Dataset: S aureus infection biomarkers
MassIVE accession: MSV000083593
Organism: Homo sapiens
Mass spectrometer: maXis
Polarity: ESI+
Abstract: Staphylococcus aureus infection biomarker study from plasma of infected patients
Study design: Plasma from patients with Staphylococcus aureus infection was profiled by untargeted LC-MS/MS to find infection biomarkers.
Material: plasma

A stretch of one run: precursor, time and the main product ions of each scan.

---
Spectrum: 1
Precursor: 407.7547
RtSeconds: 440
mzs: [125.002,140.986,163.016,174.992,181.031,184.076,189.008,262.250,264.271,335.172]
intensities: [326,137,233,197,99,999,196,187,195,115]

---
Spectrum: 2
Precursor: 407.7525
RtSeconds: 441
mzs: [125.001,157.018,163.016,184.074,185.014,189.004,203.023,262.256,264.267,334.171]
intensities: [276,76,218,999,116,145,117,162,147,93]

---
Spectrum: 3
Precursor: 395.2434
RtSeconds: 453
mzs: [125.002,184.075,262.258,264.274,267.161,303.185,331.213,337.206,393.227,395.244]
intensities: [38,191,32,61,34,72,31,80,66,999]

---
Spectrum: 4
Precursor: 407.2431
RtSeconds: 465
mzs: [86.097,125.001,163.017,184.074,185.011,185.076,189.005,262.255,264.271,407.243]
intensities: [92,184,167,999,64,108,98,127,212,615]

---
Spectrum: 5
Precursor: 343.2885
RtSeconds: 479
mzs: [86.093,96.085,125.001,184.074,185.082,264.270,265.271]
intensities: [63,44,133,999,115,469,103]

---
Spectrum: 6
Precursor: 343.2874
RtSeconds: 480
mzs: [82.065,93.074,125.003,127.006,184.075,185.076,209.896,236.241,264.271,265.271]
intensities: [36,40,57,40,999,34,36,53,496,119]

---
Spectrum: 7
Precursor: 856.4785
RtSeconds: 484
mzs: [133.085,147.048,184.075,191.073,355.075,356.069,357.076,478.332,502.329,671.513]
intensities: [128,452,999,228,226,158,94,95,126,109]

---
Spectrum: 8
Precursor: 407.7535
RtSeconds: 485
mzs: [125.000,140.984,163.016,174.992,184.075,189.009,203.022,262.254,264.271,335.173]
intensities: [176,78,282,141,999,174,75,116,246,76]

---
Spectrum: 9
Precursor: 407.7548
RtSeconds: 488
mzs: [86.097,125.000,157.016,163.018,184.074,185.012,189.006,203.028,262.255,264.270]
intensities: [105,242,111,187,999,93,154,91,190,344]

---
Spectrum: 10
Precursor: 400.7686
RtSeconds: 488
mzs: [86.100,124.999,184.071,250.250,264.263,273.017,319.194,331.219,337.201,339.221]
intensities: [64,82,999,51,107,61,81,59,150,92]

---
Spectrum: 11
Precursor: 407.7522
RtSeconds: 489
mzs: [125.002,142.997,163.017,174.990,184.074,185.076,189.008,191.006,262.258,264.269]
intensities: [144,75,190,94,999,85,134,70,96,187]

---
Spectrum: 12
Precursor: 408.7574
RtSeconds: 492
mzs: [86.098,125.001,163.017,184.074,191.001,199.039,205.019,262.253,264.270,265.272]
intensities: [157,286,212,999,110,76,95,97,286,85]

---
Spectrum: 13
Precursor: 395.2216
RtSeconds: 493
mzs: [116.982,143.000,148.963,174.991,176.987,184.073,189.007,191.002,199.027,203.025]
intensities: [312,319,311,999,356,353,910,432,331,322]

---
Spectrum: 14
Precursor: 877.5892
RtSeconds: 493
mzs: [125.001,184.074,185.078,268.004,284.002,305.979,309.277,310.285,877.590]
intensities: [20,999,71,22,33,24,27,27,431]

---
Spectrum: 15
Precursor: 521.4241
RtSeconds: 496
mzs: [104.109,169.054,184.075,195.070,223.070,223.137,241.072,343.269,392.776,467.266]
intensities: [128,79,999,123,59,64,68,71,62,62]

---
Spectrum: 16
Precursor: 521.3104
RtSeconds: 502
mzs: [151.078,184.074,195.069,197.081,213.079,223.060,241.070,465.247,466.251,521.311]
intensities: [36,274,54,28,26,32,26,148,30,999]

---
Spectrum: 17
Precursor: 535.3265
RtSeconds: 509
mzs: [104.108,184.070,221.164,223.100,279.159,282.281,363.174,479.269,535.326]
intensities: [17,36,16,17,43,31,16,97,999]

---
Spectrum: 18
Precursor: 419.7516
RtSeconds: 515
mzs: [125.001,140.987,163.018,167.000,174.993,177.022,184.073,189.005,199.027,211.027]
intensities: [366,197,548,296,205,158,999,224,200,202]

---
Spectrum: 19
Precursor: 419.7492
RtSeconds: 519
mzs: [86.097,125.002,131.002,140.986,163.017,169.003,181.027,184.074,185.007,189.011]
intensities: [202,190,182,154,280,135,240,999,145,141]

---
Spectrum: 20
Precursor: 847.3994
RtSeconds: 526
mzs: [147.050,184.074,185.076,847.396]
intensities: [32,999,56,271]

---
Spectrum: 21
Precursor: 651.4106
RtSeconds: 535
mzs: [152.063,184.074,185.062,185.080,594.293,595.358,649.235,649.384,651.405]
intensities: [50,451,64,103,51,53,56,162,999]

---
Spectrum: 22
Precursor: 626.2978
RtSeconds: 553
mzs: [291.928,415.984,477.003,477.994,540.003,541.005,542.008,559.024,623.038,624.038]
intensities: [69,55,105,78,67,159,83,119,999,322]

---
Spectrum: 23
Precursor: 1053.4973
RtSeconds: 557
mzs: [147.049,165.057,189.097,193.071,195.049,233.122,235.102,237.094,356.079,1053.498]
intensities: [185,25,36,29,27,34,24,26,26,999]

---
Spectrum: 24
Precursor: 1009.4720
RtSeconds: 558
mzs: [133.085,147.048,149.045,184.075,189.093,191.073,195.053,206.054,235.102,1009.471]
intensities: [73,116,48,70,39,124,41,42,69,999]

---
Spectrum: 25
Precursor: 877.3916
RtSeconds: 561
mzs: [147.048,177.116,184.074,185.077,191.076,192.076,225.043,305.980,877.394]
intensities: [110,25,999,46,28,21,21,30,285]

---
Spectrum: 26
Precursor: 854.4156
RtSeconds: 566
mzs: [133.091,145.070,147.049,148.052,177.110,184.075,185.080,189.094,191.074,284.000]
intensities: [50,49,202,61,51,999,97,52,59,55]

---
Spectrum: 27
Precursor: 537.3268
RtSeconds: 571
mzs: [253.043,282.278,283.281,299.307,309.105,310.111,365.168,366.168,421.229,499.279]
intensities: [695,610,186,130,999,308,800,119,141,199]

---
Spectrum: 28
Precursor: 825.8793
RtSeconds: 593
mzs: [133.086,145.071,147.047,184.074,185.081,189.095,191.075,239.088,359.026,825.880]
intensities: [130,63,232,999,82,110,103,64,61,458]

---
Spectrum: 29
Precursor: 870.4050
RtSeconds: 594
mzs: [133.087,145.072,147.048,177.117,184.076,189.093,191.073,221.135,569.318,870.407]
intensities: [323,141,941,188,128,218,171,104,112,999]

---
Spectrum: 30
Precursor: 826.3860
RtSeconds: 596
mzs: [133.085,144.077,147.048,177.113,184.075,189.095,191.073,225.045,647.499,826.382]
intensities: [97,91,200,118,999,117,76,85,62,328]

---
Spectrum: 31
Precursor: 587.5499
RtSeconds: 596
mzs: [587.448,587.540]
intensities: [50,999]

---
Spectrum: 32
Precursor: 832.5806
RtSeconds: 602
mzs: [146.983,184.075,627.550,647.499,649.518,650.531,772.502,773.514,830.574,832.583]
intensities: [409,999,83,174,267,68,87,125,77,269]

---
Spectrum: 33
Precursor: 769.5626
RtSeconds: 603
mzs: [146.984,184.074,185.078,203.180,330.279,341.307,342.313,627.536,628.540,629.550]
intensities: [23,999,49,32,23,114,40,232,86,31]

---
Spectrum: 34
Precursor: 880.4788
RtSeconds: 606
mzs: [98.990,184.072,225.042,290.988,303.992,305.981,306.982,601.509,880.482]
intensities: [48,153,38,38,53,999,153,40,112]

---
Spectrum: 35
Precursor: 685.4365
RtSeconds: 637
mzs: [684.605,685.440]
intensities: [20,999]

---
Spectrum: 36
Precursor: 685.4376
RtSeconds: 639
mzs: [683.432,685.437]
intensities: [6,999]

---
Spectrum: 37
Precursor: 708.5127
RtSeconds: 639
mzs: [439.206,495.267,496.268,551.328,552.331,553.339,607.392,608.397,663.455,664.455]
intensities: [197,945,281,999,441,91,690,285,390,232]

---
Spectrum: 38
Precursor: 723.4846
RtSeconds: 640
mzs: [495.267,496.269,551.330,552.333,607.392,608.394,663.452,664.456,685.438,686.442]
intensities: [619,137,581,223,474,219,228,143,999,292]

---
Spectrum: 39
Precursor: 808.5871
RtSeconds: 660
mzs: [146.981,184.074,185.082,624.509,625.521,626.514,747.473,749.531,806.559,808.589]
intensities: [291,999,81,63,106,45,51,94,37,127]

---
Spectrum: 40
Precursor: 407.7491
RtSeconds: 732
mzs: [125.000,163.016,170.996,174.991,181.026,184.073,185.011,189.005,191.002,335.167]
intensities: [504,857,191,343,218,999,282,525,193,308]

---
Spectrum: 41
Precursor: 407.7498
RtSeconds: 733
mzs: [86.097,125.000,163.016,174.991,181.027,184.074,185.011,189.006,333.150,335.167]
intensities: [305,608,989,384,250,999,267,436,248,543]

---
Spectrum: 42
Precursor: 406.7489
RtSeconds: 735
mzs: [86.098,125.000,163.016,181.026,184.073,189.006,333.151,334.163,335.166,336.169]
intensities: [207,415,737,236,519,206,397,169,999,196]

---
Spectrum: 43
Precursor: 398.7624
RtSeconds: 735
mzs: [125.000,163.016,184.074,313.204,319.194,331.215,337.204,338.209,339.217,355.216]
intensities: [145,208,128,100,347,150,999,189,117,75]

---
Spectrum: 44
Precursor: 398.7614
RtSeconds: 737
mzs: [115.960,124.999,163.016,184.074,313.205,319.194,331.218,337.205,338.208,339.219]
intensities: [79,106,212,122,133,297,114,999,195,120]

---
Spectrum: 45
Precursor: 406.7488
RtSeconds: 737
mzs: [125.000,163.015,181.029,184.073,255.070,331.134,333.152,334.157,335.167,336.169]
intensities: [292,572,165,507,165,164,529,160,999,215]

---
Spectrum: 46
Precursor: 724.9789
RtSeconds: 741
mzs: [582.013,637.951,681.949,683.953,685.954,701.961,702.967,703.962,711.955,713.954]
intensities: [62,62,149,285,76,999,102,424,174,104]
